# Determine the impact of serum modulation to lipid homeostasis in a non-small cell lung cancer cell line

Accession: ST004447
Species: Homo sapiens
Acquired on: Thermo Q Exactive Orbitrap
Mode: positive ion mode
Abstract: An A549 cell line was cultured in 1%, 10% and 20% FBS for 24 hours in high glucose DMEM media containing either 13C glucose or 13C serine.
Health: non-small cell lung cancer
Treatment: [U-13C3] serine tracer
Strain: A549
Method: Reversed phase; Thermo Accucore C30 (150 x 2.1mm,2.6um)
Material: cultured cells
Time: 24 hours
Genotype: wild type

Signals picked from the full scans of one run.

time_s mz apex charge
1103 754.574 1.4e5 -
1104 982.256 6.1e5 -
1104 571.303 6.0e5 -
1104 522.514 5.6e5 1
1104 745.559 3.9e5 2
1104 1149.346 3.6e5 2
1104 707.577 3.0e5 -
1104 1125.849 3.0e5 -
1104 839.624 2.4e5 -
1104 753.588 2.4e5 -
1104 665.582 1.8e5 -
1104 382.043 1.6e5 -
1104 264.268 1.6e5 -
1104 522.204 1.2e5 -
1104 760.222 3.5e5 -
1104 359.027 3.0e5 -
1104 243.309 2.3e5 -
1104 676.528 2.2e5 -
1104 817.567 2.0e5 -
1105 800.545 5.1e5 -
1105 1298.094 3.2e5 1
1105 932.621 2.8e5 -
1105 760.322 5.2e5 -
1105 772.611 4.5e5 -
1105 760.021 2.1e5 -
1106 1153.371 5.2e5 -
1106 998.681 5.1e5 1
1106 743.541 3.4e5 -
1106 629.549 3.4e5 1
1106 220.841 2.4e5 -
1106 790.587 3.6e5 -
1106 1146.839 2.2e5 -
1106 722.586 1.7e5 -
1107 220.058 4.5e5 -
1107 753.563 4.2e5 -
1108 1139.861 4.2e5 2
1108 585.523 3.9e5 -
1108 779.554 3.3e5 2
1108 844.533 2.3e5 -
1108 572.327 2.3e5 -
1108 747.601 2.3e5 -
1108 220.060 1.7e5 -
1108 1163.860 6.1e5 -
1108 773.079 5.5e5 -
1108 1153.875 4.6e5 -
1108 820.620 2.6e5 -
1108 535.557 1.6e5 -
1108 740.559 1.5e5 -
1108 219.282 1.4e5 -
1108 630.329 1.2e5 -
1109 712.524 5.4e5 1
1109 1331.155 5.3e5 1
1109 760.849 5.0e5 -
1109 570.571 3.1e5 -
1109 552.561 2.2e5 -
1109 731.542 1.9e5 -
1109 802.622 6.3e5 -
1109 1225.339 5.6e5 1
1109 760.864 2.2e5 2
1110 722.511 2.0e5 -
1110 271.312 1.7e5 -
1110 512.415 1.9e5 -
1110 202.259 1.5e5 -
1110 600.467 1.4e5 -
1111 752.560 4.9e5 -
1111 1178.381 4.3e5 -
1111 201.605 1.6e5 -
1111 797.590 4.2e5 2
1111 202.256 3.1e5 -
1111 493.444 2.9e5 -
1111 840.523 2.1e5 -
1111 690.544 1.8e5 -
1112 498.363 3.2e5 -
1112 593.559 3.0e5 -
1112 876.568 2.9e5 -
1112 605.550 2.1e5 -
1112 651.532 1.9e5 -
1112 888.440 1.7e5 -
1113 796.075 5.5e5 -
1113 1188.368 2.9e5 2
1113 563.532 1.1e5 -
1113 694.529 6.2e5 -
1113 922.287 3.0e5 1
1113 908.237 2.3e5 -
1113 783.636 2.1e5 -
1113 292.132 1.5e5 -
1113 319.283 1.4e5 -
1113 924.267 1.2e5 -
1114 508.019 2.5e5 -
1114 818.354 1.9e5 -
1114 728.602 1.9e5 -
1114 551.502 1.5e5 -
1114 564.535 1.4e5 -
1114 606.553 1.4e5 -
1114 1097.634 3.5e5 1
1114 848.629 2.7e5 -
1114 625.236 2.6e5 1
1114 850.250 1.8e5 -
1114 807.572 1.7e5 -
1114 549.534 1.4e5 -
